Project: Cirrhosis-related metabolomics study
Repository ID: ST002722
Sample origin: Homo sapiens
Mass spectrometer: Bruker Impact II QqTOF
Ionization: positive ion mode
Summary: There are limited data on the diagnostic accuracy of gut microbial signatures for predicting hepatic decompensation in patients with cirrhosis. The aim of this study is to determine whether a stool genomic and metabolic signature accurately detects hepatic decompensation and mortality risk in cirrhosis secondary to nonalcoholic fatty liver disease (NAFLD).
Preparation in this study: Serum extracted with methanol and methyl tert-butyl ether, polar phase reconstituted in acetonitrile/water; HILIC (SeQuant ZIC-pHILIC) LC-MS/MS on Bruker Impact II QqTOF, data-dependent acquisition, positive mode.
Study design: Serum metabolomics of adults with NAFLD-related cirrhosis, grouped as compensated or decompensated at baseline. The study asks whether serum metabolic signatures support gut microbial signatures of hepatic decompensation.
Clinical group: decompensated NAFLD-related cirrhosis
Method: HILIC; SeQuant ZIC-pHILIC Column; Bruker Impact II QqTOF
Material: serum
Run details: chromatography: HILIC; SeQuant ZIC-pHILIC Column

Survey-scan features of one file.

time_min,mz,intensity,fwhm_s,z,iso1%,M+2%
6.34,217.118,8.2e2,17,-,-,-
6.34,633.257,7.3e2,43,-,-,-
6.34,314.277,5.5e2,32,-,-,-
6.39,100.075,1.0e3,83,-,-,-
6.39,552.401,9.5e2,81,-,-,-
6.39,172.132,6.8e2,23,-,-,-
6.39,484.321,5.2e2,15,-,-,-
6.39,233.138,4.2e2,20,-,-,-
6.39,516.321,4.1e2,23,-,-,-
6.44,459.250,1.9e3,86,-,-,-
6.44,227.103,6.9e2,46,-,-,-
6.44,536.379,5.1e2,12,-,-,-
6.44,496.158,4.5e2,20,-,-,-
6.44,534.388,4.1e2,25,-,-,-
6.44,869.498,3.9e2,26,-,-,-
6.48,175.096,9.2e2,51,-,-,-
6.48,215.128,9.0e2,66,-,-,-
6.48,79.075,8.6e2,55,-,-,-
6.48,467.345,8.3e2,25,-,-,-
6.48,477.278,6.4e2,75,-,-,-
6.48,806.561,6.4e2,34,-,-,-
6.48,810.599,5.7e2,102,-,-,-
6.48,804.470,5.4e2,17,-,-,-
6.53,516.827,1.5e3,31,-,-,-
6.53,139.042,1.0e3,11,-,-,-
6.53,509.819,8.3e2,28,-,-,-
6.53,536.407,8.2e2,78,-,-,-
6.53,496.222,7.8e2,20,-,-,-
6.53,680.480,6.9e2,60,-,-,-
6.53,461.298,6.4e2,23,-,-,-
6.53,515.822,6.0e2,11,-,-,-
6.53,475.294,5.9e2,20,-,-,-
6.53,496.175,5.0e2,20,-,-,-
6.53,461.793,4.5e2,17,-,-,-
6.58,589.300,2.3e3,57,1,45,-
6.58,787.604,1.4e3,83,-,-,-
6.58,200.091,9.1e2,20,-,-,-
6.58,519.326,8.5e2,63,-,-,-
6.58,547.355,8.0e2,34,-,-,-
6.63,691.344,2.6e3,20,1,55,-
